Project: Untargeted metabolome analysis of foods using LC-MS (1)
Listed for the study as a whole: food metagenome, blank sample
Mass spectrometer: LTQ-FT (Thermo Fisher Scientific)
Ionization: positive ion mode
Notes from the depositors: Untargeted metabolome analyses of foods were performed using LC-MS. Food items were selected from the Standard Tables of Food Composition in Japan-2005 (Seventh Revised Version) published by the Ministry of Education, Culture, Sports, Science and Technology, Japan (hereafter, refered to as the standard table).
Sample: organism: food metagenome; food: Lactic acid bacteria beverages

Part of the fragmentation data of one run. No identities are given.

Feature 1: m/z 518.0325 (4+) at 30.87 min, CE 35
579.286: 14
585.185: 16
628.586: 8
634.788: 13
640.596: 44
646.693: 100
877.240: 11
1956.147: 10
1981.294: 8
1992.014: 12

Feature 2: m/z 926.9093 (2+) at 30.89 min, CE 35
657.394: 18
700.258: 16
781.185: 58
905.429: 100
948.328: 15
1108.409: 78
1270.503: 35
1399.367: 96
1561.478: 36
1812.031: 22

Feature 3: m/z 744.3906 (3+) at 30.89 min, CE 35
662.712: 50
672.694: 100
720.601: 23
726.726: 28
732.671: 59
1950.745: 17
1960.922: 64
1964.288: 17
1979.743: 17
1999.795: 66

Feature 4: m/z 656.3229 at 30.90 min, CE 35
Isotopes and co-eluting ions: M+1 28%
340.151: 4
411.160: 9
455.392: 5
472.266: 18
496.399: 5
506.352: 10
524.388: 100
638.521: 8
639.370: 12
644.318: 9

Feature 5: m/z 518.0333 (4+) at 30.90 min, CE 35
505.064: 5
579.261: 12
585.287: 15
609.019: 8
628.804: 9
634.618: 12
640.636: 38
646.668: 100
868.330: 5
877.249: 8

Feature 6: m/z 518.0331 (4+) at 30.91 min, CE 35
585.285: 21
608.976: 18
634.613: 16
640.624: 56
646.595: 100
1958.642: 16
1963.322: 20
1974.104: 11
1977.374: 17
1982.516: 32

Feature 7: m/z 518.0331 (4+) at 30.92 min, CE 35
579.352: 15
585.240: 24
602.925: 6
609.047: 14
628.706: 12
634.739: 10
640.767: 66
646.659: 100
1905.664: 8
1959.928: 12

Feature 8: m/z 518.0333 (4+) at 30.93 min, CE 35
579.266: 14
585.227: 12
608.879: 14
628.671: 9
634.529: 16
640.584: 42
646.568: 100
1855.237: 10
1989.257: 91
1999.255: 9

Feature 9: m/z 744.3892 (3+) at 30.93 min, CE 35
662.589: 21
672.726: 59
732.763: 21
1853.541: 47
1949.134: 35
1961.617: 100
1966.463: 79
1982.453: 38
1990.617: 25
1998.380: 38

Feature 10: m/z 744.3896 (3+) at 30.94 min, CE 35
662.538: 28
672.591: 100
726.578: 33
730.225: 13
732.593: 30
1911.453: 40
1929.350: 18
1990.841: 47
1993.859: 20
1994.684: 38

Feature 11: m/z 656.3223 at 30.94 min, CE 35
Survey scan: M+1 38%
340.210: 7
411.223: 11
455.307: 4
472.422: 21
496.456: 7
506.357: 14
524.325: 100
638.278: 9
639.320: 17
640.913: 5

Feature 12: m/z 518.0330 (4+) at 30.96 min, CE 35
579.313: 12
585.343: 17
609.021: 21
634.545: 15
640.739: 62
646.382: 39
647.004: 100
1972.232: 13
1981.103: 14
1987.701: 15

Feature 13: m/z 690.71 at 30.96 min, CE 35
611.182: 9
623.274: 17
636.626: 9
640.689: 21
646.669: 13
662.612: 37
666.669: 13
672.696: 100
676.151: 8
678.656: 39

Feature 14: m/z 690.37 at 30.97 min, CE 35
611.367: 12
623.347: 13
640.750: 22
646.756: 32
650.197: 19
662.700: 33
666.793: 16
672.565: 100
673.656: 17
678.827: 42

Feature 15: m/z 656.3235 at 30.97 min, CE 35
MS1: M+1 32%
411.270: 15
472.361: 23
496.458: 8
506.350: 10
524.318: 100
603.611: 14
609.713: 8
638.233: 16
639.424: 40
644.562: 14

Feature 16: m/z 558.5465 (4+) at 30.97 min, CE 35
518.240: 8
663.193: 12
682.824: 9
688.659: 17
690.747: 14
694.579: 34
695.242: 21
700.777: 100
1932.558: 11
1976.673: 10

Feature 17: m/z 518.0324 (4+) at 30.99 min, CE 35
509.401: 5
579.213: 8
585.420: 17
603.100: 5
608.993: 13
628.830: 9
634.719: 11
640.680: 46
646.700: 100
877.248: 9

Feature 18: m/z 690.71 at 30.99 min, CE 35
611.370: 10
623.261: 17
628.622: 9
640.574: 13
662.574: 34
663.287: 7
666.737: 9
672.755: 100
678.828: 35
679.527: 8

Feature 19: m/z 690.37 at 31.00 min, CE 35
611.298: 15
622.983: 11
636.719: 17
640.526: 19
646.581: 11
650.418: 12
662.748: 46
672.618: 100
673.590: 10
678.909: 19

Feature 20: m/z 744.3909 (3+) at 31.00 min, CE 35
662.643: 47
672.586: 100
727.018: 24
732.652: 68
1847.499: 94
1877.135: 31
1960.919: 22
1963.798: 27
1995.346: 23
1998.715: 95

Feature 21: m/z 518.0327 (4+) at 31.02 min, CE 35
509.210: 4
579.223: 10
585.442: 16
602.974: 5
609.339: 7
628.515: 7
629.294: 5
634.747: 12
640.724: 52
646.718: 100

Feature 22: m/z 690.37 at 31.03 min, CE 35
611.111: 13
623.253: 13
636.774: 12
640.677: 19
642.895: 12
646.479: 13
662.609: 38
666.764: 12
672.546: 100
678.646: 34

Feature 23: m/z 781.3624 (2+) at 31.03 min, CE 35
683.070: 8
689.534: 7
722.347: 9
731.338: 100
739.849: 10
768.682: 7
891.163: 13
919.109: 8
974.395: 61
975.189: 30

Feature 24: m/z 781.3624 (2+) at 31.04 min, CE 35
700.195: 29
731.428: 87
732.197: 12
734.176: 8
762.499: 8
905.342: 30
974.736: 100
975.547: 15
1108.325: 19
1270.533: 24

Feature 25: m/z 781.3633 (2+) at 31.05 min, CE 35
694.969: 4
726.665: 7
727.391: 6
731.343: 100
763.336: 4
766.318: 4
767.061: 4
968.476: 5
974.643: 76
975.535: 4

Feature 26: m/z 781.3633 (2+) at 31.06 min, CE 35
700.276: 15
731.289: 79
732.075: 23
768.925: 7
865.469: 11
905.263: 27
974.706: 100
975.712: 9
1108.449: 10
1270.589: 16

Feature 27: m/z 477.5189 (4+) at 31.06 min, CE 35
468.526: 3
531.306: 24
554.812: 9
575.260: 5
583.372: 3
586.603: 15
587.276: 3
592.667: 100
796.372: 14
1826.077: 3

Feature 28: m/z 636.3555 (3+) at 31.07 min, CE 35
531.342: 48
569.616: 29
575.320: 100
732.466: 18
796.261: 40
831.821: 17
862.362: 55
863.157: 15
888.357: 44
889.042: 16

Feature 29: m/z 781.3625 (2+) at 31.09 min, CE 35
708.688: 5
731.304: 100
732.192: 5
768.828: 7
891.434: 8
905.558: 4
924.800: 6
969.015: 5
974.447: 83
975.065: 73

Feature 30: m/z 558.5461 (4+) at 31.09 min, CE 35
633.227: 13
662.890: 12
688.678: 22
690.989: 20
694.755: 63
700.754: 100
1944.031: 35
1971.632: 23
1984.335: 22
1991.333: 23

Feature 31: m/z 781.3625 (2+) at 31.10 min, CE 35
700.241: 14
731.468: 100
891.186: 8
892.076: 6
905.369: 22
925.189: 6
974.541: 52
975.170: 74
1108.366: 14
1270.441: 16

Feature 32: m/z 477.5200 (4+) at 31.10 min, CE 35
531.219: 31
554.855: 10
569.321: 4
575.222: 5
586.572: 16
592.523: 100
593.398: 4
630.923: 4
796.190: 16
1896.747: 4

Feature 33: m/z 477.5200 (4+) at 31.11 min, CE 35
468.756: 2
531.411: 29
554.957: 14
569.473: 3
575.307: 4
583.139: 2
586.562: 12
592.635: 100
630.904: 2
796.276: 12

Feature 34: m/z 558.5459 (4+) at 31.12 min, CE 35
646.520: 7
657.036: 7
678.254: 8
683.378: 7
684.942: 8
688.641: 16
690.904: 16
694.720: 41
700.702: 100
1918.105: 12

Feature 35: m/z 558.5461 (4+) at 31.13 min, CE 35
633.333: 11
639.238: 10
662.986: 9
684.662: 12
688.634: 16
690.669: 9
694.597: 56
700.544: 100
1916.421: 14
1997.971: 14

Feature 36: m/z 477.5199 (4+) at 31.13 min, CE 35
469.020: 5
531.268: 38
554.896: 13
575.213: 5
583.252: 4
586.644: 16
592.665: 100
594.203: 3
630.985: 3
796.294: 20

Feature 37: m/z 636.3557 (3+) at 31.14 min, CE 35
531.227: 34
569.511: 42
575.197: 100
592.572: 20
732.670: 27
744.699: 15
796.307: 57
831.720: 18
862.343: 60
888.267: 40

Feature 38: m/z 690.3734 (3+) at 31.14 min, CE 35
611.388: 13
623.478: 12
662.830: 33
666.866: 14
672.818: 100
678.708: 35
679.558: 11
812.757: 18
1981.301: 21
1988.907: 9

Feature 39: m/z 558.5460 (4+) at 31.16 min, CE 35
518.283: 11
633.369: 11
662.961: 11
688.629: 27
690.661: 17
694.657: 64
700.671: 100
958.359: 10
1962.072: 46
1977.357: 12

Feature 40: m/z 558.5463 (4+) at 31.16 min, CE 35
518.198: 10
545.177: 9
646.444: 8
662.778: 8
682.808: 8
688.604: 18
690.717: 16
694.600: 48
700.609: 100
1979.293: 8

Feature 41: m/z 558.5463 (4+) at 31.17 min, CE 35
518.208: 10
628.759: 10
639.366: 8
662.960: 13
684.780: 10
688.592: 8
690.832: 16
694.789: 67
700.784: 100
1947.117: 11

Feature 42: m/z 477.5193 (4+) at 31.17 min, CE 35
468.825: 5
531.242: 31
554.827: 11
569.348: 3
575.196: 4
586.572: 11
592.535: 100
593.502: 4
795.978: 11
796.688: 7

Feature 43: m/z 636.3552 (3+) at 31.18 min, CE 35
531.271: 34
569.748: 35
575.360: 100
586.771: 12
592.311: 12
732.512: 17
795.958: 25
796.732: 27
862.338: 65
888.396: 65

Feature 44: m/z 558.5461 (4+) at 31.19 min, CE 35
628.486: 13
633.256: 16
639.284: 9
662.881: 12
682.777: 13
688.648: 18
690.648: 13
694.618: 59
700.645: 100
1985.859: 18

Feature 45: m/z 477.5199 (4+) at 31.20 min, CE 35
468.878: 5
531.204: 31
554.865: 15
575.224: 4
583.266: 4
586.505: 21
592.547: 100
593.377: 4
630.886: 5
796.229: 19

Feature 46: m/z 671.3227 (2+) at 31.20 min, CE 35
548.454: 96
563.600: 100
572.285: 27
581.382: 75
590.546: 20
602.979: 40
609.472: 28
611.951: 20
653.390: 55
654.134: 37

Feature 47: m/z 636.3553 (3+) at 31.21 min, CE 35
531.348: 43
569.997: 20
575.373: 100
592.487: 19
732.729: 30
744.925: 20
796.266: 51
862.366: 60
863.090: 20
888.387: 69

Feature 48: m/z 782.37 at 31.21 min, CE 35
694.273: 3
700.160: 3
722.305: 2
723.320: 3
727.409: 4
731.699: 100
744.317: 2
761.061: 3
763.567: 5

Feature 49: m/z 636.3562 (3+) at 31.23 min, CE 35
531.314: 34
569.479: 31
575.198: 100
586.626: 19
592.582: 29
732.383: 17
796.264: 45
831.606: 16
862.304: 66
888.320: 56

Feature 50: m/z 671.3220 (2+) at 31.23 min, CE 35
548.423: 89
563.450: 100
572.375: 17
581.371: 38
590.433: 20
602.948: 21
611.771: 16
653.408: 67
659.573: 10
770.408: 9

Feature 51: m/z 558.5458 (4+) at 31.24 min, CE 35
518.327: 14
628.719: 14
663.090: 17
682.713: 14
688.880: 14
694.808: 65
700.617: 100
701.303: 36
1926.189: 25
1985.524: 19

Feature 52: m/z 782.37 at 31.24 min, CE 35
657.226: 5
694.376: 4
700.621: 6
714.378: 5
727.554: 5
731.680: 100
741.644: 6
761.794: 5
767.806: 5
769.133: 5

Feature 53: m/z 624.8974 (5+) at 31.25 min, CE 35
585.074: 9
727.513: 3
731.332: 100
743.884: 3
1921.597: 8
1976.307: 5
1977.258: 3
1978.905: 4
1986.173: 9
1991.317: 5

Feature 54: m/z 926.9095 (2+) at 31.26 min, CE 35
495.125: 22
700.155: 21
781.331: 49
878.257: 19
905.407: 93
1108.421: 42
1270.320: 40
1399.461: 69
1561.489: 46
1798.681: 100

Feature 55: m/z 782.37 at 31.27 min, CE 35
274.162: 2
451.244: 4
657.292: 3
700.782: 6
704.012: 3
714.361: 2
723.101: 3
731.674: 100
738.315: 3
769.138: 4

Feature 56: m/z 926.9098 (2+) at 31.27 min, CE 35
764.232: 45
833.808: 67
845.652: 38
852.678: 35
854.222: 77
864.799: 43
865.496: 50
872.425: 100
905.282: 49
913.719: 69

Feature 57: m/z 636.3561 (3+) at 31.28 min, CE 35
531.323: 53
569.494: 42
575.212: 100
592.562: 36
732.740: 38
796.077: 51
796.701: 38
808.453: 31
862.740: 40
888.374: 68

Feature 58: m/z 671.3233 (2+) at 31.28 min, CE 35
509.412: 16
548.339: 99
563.484: 100
581.478: 43
590.471: 19
603.015: 21
612.279: 23
640.422: 18
653.440: 100
661.250: 14

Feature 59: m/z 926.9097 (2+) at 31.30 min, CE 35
844.515: 51
864.432: 67
872.298: 93
873.180: 50
874.678: 94
895.522: 100
908.365: 53
1027.481: 49
1762.897: 49
1829.765: 73

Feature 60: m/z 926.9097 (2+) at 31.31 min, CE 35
657.088: 17
700.281: 26
781.264: 44
845.805: 25
905.503: 100
948.359: 21
1108.457: 67
1270.493: 50
1399.414: 88
1561.341: 36

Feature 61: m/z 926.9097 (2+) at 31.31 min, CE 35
700.554: 34
781.687: 100
846.157: 38
905.375: 46
906.347: 46
1108.524: 32
1109.490: 58
1271.476: 32
1399.565: 30
1400.473: 84

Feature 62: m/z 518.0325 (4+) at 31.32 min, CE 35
579.165: 11
585.297: 13
609.016: 10
628.728: 8
634.680: 9
640.596: 37
646.664: 100
877.298: 9
1957.881: 10
1995.463: 27

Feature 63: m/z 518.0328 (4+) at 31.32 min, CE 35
508.458: 6
579.260: 11
585.148: 15
608.926: 12
628.615: 10
634.568: 8
640.549: 41
646.578: 100
877.223: 10
1992.819: 10

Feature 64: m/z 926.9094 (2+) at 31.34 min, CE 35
725.627: 58
879.417: 40
903.703: 49
908.621: 38
1108.504: 37
1799.651: 100
1806.170: 83
1812.804: 25
1824.966: 54
1836.929: 56

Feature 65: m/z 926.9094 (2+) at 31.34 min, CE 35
635.695: 13
657.090: 18
700.132: 25
781.292: 41
905.364: 85
948.254: 18
1108.369: 76
1270.530: 54
1399.531: 100
1561.571: 36

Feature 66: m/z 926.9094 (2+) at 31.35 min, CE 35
700.482: 29
781.698: 100
868.523: 41
905.376: 59
906.459: 59
1108.344: 41
1109.394: 76
1270.693: 43
1400.455: 100
1562.312: 60

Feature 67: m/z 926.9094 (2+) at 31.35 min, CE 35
781.429: 47
782.029: 62
873.756: 45
897.977: 55
905.420: 67
906.497: 83
1017.012: 41
1110.442: 75
1401.492: 100
1562.719: 40

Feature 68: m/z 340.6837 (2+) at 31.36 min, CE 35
120.024: 9
207.068: 19
234.993: 39
331.802: 72
446.332: 100
447.308: 17
533.359: 58
534.387: 9
543.356: 8
591.444: 9

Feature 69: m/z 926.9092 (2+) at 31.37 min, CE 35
781.837: 48
846.066: 47
905.366: 100
906.401: 87
1108.374: 65
1270.475: 44
1271.337: 70
1399.469: 86
1400.505: 76
1562.404: 52

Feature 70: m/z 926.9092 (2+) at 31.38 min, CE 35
723.729: 55
782.204: 100
870.420: 42
878.690: 63
886.663: 59
905.320: 45
915.649: 58
1271.542: 83
1400.246: 38
1563.591: 48

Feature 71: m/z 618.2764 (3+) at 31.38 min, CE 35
424.208: 55
442.237: 44
495.373: 39
513.296: 56
556.351: 41
599.546: 52
600.310: 100
606.350: 38
818.051: 42
1846.516: 37

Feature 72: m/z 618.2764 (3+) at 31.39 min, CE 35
292.085: 20
442.192: 18
495.322: 31
513.365: 31
556.083: 21
600.255: 38
700.287: 36
705.489: 21
781.275: 100
905.418: 18

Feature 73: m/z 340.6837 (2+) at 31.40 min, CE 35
120.037: 11
207.112: 20
235.016: 42
331.800: 51
446.301: 100
447.332: 11
533.328: 60
534.492: 6
543.388: 7
591.467: 6

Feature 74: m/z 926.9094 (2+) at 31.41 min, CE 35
781.943: 43
905.536: 71
906.612: 82
907.574: 100
909.879: 32
1109.368: 69
1110.377: 59
1400.381: 37
1401.505: 75
1563.297: 54

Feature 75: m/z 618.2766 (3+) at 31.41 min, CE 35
424.130: 45
495.140: 50
513.278: 32
557.164: 27
600.282: 100
604.162: 28
605.727: 74
609.050: 46
741.773: 30
747.854: 25

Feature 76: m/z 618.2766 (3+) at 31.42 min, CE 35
291.959: 21
424.192: 13
495.262: 11
513.231: 29
556.067: 13
600.280: 34
601.274: 12
700.221: 15
781.207: 100
905.590: 15

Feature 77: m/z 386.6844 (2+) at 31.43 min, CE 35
182.098: 23
244.019: 8
363.748: 7
366.345: 8
368.684: 11
377.814: 95
407.250: 13
529.341: 14
591.381: 100
592.337: 9

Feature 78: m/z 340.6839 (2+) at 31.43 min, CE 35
120.042: 9
207.118: 21
234.980: 52
331.727: 52
332.407: 7
446.297: 100
447.359: 12
533.337: 59
534.431: 7
591.368: 10

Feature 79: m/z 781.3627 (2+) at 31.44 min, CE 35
731.323: 50
733.250: 14
737.507: 14
760.900: 15
763.627: 14
891.804: 15
936.470: 14
974.575: 100
975.401: 41
1108.538: 23

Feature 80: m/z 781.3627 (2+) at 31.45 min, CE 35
554.757: 19
635.814: 12
722.740: 27
723.409: 15
731.220: 42
732.049: 11
905.403: 45
974.889: 63
1108.468: 100
1270.430: 60

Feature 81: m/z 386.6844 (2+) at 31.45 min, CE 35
182.095: 24
244.176: 6
363.815: 7
366.281: 6
368.994: 13
377.867: 100
407.251: 11
529.321: 11
591.397: 89
592.416: 12

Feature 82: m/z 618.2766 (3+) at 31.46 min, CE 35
424.282: 37
442.179: 46
495.297: 68
513.129: 86
574.939: 35
595.950: 33
600.297: 100
605.736: 39
608.705: 34
1852.390: 34

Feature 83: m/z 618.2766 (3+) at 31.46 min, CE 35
442.252: 41
495.162: 39
513.282: 36
582.381: 36
600.376: 83
606.536: 67
607.871: 25
700.245: 31
701.765: 24
781.255: 100

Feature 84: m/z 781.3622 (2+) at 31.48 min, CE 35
727.033: 24
731.286: 100
738.256: 24
763.084: 19
765.946: 27
891.716: 18
905.355: 19
974.456: 88
975.357: 46
1108.449: 27

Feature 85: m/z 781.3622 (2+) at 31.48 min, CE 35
554.789: 8
657.317: 7
700.271: 10
722.678: 15
731.508: 52
734.831: 9
905.404: 51
974.951: 51
1108.426: 100
1270.411: 66

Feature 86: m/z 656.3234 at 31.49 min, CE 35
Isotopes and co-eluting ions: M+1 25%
227.050: 5
411.311: 15
472.388: 21
494.251: 4
496.379: 4
506.402: 11
524.302: 100
569.355: 4
638.432: 5
639.319: 18

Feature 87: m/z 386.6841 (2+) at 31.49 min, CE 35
165.048: 8
182.025: 22
244.159: 7
366.249: 11
368.665: 10
377.881: 100
407.200: 16
529.306: 16
591.378: 100
592.426: 12

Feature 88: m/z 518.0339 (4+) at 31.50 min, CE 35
579.252: 13
585.251: 10
628.725: 13
634.854: 9
640.664: 46
646.762: 100
1947.281: 8
1975.184: 15
1995.199: 10
1998.024: 8

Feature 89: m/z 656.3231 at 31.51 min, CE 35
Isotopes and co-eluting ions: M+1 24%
340.209: 4
393.105: 4
411.281: 16
472.366: 27
496.389: 9
506.307: 16
524.408: 100
569.439: 4
638.331: 9
639.307: 16

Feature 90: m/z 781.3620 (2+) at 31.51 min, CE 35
731.298: 100
732.191: 17
754.325: 24
762.868: 16
766.246: 30
770.250: 16
968.886: 24
974.515: 97
975.254: 42
1108.483: 19

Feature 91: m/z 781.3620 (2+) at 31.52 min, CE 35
635.698: 16
713.896: 11
722.839: 15
731.471: 34
763.197: 15
769.357: 10
905.399: 83
974.609: 34
1108.475: 100
1270.499: 89

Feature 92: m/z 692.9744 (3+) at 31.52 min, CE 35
449.327: 9
637.546: 11
681.229: 80
751.362: 8
815.178: 100
914.226: 41
964.520: 36
965.192: 18
1976.274: 16
1988.111: 11

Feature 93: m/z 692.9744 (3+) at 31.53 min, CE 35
449.295: 14
637.791: 19
681.356: 100
751.227: 13
814.999: 69
815.668: 43
855.240: 14
914.007: 31
914.718: 35
964.742: 60

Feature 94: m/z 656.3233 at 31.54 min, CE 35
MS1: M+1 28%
340.281: 5
411.328: 12
455.321: 4
472.417: 20
496.342: 6
506.405: 14
524.352: 100
569.462: 4
638.418: 8
639.413: 17

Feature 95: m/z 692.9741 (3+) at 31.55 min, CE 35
449.249: 12
637.550: 8
681.386: 100
815.187: 83
816.149: 12
855.230: 12
914.331: 52
955.787: 17
964.782: 54
965.566: 11

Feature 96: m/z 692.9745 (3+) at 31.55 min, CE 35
449.286: 12
637.636: 25
672.523: 14
681.251: 82
815.148: 100
914.166: 66
964.705: 70
1974.260: 13
1992.585: 11
1999.440: 12

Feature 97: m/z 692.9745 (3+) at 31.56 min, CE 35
449.242: 14
681.245: 82
682.062: 38
751.166: 12
815.209: 100
816.143: 20
914.232: 55
915.045: 15
964.768: 53
965.633: 12

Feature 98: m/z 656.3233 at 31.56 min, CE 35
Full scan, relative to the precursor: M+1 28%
411.275: 13
472.263: 23
473.400: 11
506.334: 12
507.302: 7
524.323: 100
525.307: 48
638.717: 10
639.483: 27
640.387: 11

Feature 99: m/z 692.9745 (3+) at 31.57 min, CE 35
449.272: 16
637.717: 12
681.356: 100
814.978: 59
815.609: 46
855.264: 13
914.264: 54
964.737: 60
1993.841: 17
1998.763: 14

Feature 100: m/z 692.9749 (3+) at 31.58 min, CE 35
449.249: 13
637.710: 17
643.548: 9
681.271: 100
815.126: 93
855.186: 13
914.174: 57
964.705: 62
1950.101: 11
1959.663: 11

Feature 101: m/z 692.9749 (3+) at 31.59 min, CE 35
449.291: 11
637.567: 14
681.449: 100
815.217: 92
816.115: 24
855.330: 11
914.330: 52
915.195: 20
964.879: 49
965.760: 19

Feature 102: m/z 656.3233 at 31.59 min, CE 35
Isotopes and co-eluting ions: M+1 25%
411.298: 11
472.336: 24
473.362: 10
506.372: 14
507.326: 5
524.359: 100
525.318: 42
638.313: 5
639.338: 19
640.368: 10

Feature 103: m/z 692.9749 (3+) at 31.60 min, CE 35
637.767: 21
681.310: 100
682.055: 40
815.248: 94
816.271: 30
914.250: 43
915.181: 37
964.511: 20
965.203: 80
1947.560: 20

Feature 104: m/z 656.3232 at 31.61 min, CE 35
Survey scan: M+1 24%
340.278: 6
411.290: 11
472.289: 24
473.359: 8
506.338: 12
524.344: 100
525.316: 36
638.380: 7
639.340: 16
640.333: 10

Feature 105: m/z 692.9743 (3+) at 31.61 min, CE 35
449.276: 14
681.371: 100
815.061: 54
815.723: 50
914.004: 23
914.655: 30
964.765: 58
965.636: 18
1987.634: 14
1995.301: 15

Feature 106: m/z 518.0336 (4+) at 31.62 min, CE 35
579.217: 10
585.258: 10
609.026: 8
623.035: 7
628.829: 8
634.731: 8
640.689: 46
646.742: 100
1974.551: 10
1985.351: 18

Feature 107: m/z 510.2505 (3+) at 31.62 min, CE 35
449.467: 8
483.040: 7
485.356: 35
492.053: 8
498.508: 10
500.669: 7
542.277: 15
673.595: 100
682.509: 41
770.504: 8

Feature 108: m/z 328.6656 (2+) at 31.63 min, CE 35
133.020: 14
246.184: 3
310.180: 3
319.959: 14
411.295: 14
506.243: 4
524.323: 100
639.497: 3

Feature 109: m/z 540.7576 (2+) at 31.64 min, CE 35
378.797: 14
417.920: 68
432.896: 100
441.755: 6
450.780: 5
459.841: 8
513.917: 5
522.885: 60
531.845: 48
676.705: 3

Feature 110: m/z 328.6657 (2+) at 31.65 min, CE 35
133.045: 13
229.220: 3
246.133: 3
319.773: 15
411.314: 13
472.414: 2
506.395: 5
524.395: 100

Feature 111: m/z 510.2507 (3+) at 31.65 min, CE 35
380.188: 8
485.487: 30
492.140: 6
498.441: 19
500.665: 7
542.376: 11
673.584: 100
682.535: 46
770.440: 9
771.513: 7

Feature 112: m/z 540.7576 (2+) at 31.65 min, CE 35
378.890: 19
417.802: 49
418.498: 29
433.036: 100
442.021: 6
451.150: 5
460.026: 10
513.872: 4
522.965: 67
531.927: 74

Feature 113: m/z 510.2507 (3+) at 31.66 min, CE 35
380.381: 9
449.427: 6
485.372: 30
486.002: 7
498.628: 18
542.360: 13
673.658: 100
674.607: 6
682.648: 60
771.435: 7

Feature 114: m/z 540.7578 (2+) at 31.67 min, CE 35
378.952: 13
417.856: 76
432.858: 100
441.814: 7
450.823: 5
459.863: 7
513.779: 3
522.859: 66
531.838: 55
756.532: 3

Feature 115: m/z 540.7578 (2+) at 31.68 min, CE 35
378.778: 10
379.424: 3
418.007: 71
433.002: 100
441.867: 6
451.027: 5
459.798: 5
514.079: 6
522.966: 59
531.907: 82

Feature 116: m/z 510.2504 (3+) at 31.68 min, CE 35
483.121: 11
485.395: 37
498.300: 15
500.636: 21
542.420: 14
673.545: 100
682.429: 41
683.052: 10
770.431: 23
771.464: 13

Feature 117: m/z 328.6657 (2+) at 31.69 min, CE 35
133.022: 10
229.145: 2
246.081: 2
319.832: 14
411.341: 11
472.308: 2
506.247: 2
524.319: 100

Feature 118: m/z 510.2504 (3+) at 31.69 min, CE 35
166.075: 7
483.281: 8
485.482: 38
498.895: 14
501.033: 9
542.272: 14
633.191: 7
673.644: 100
674.552: 7
682.660: 60
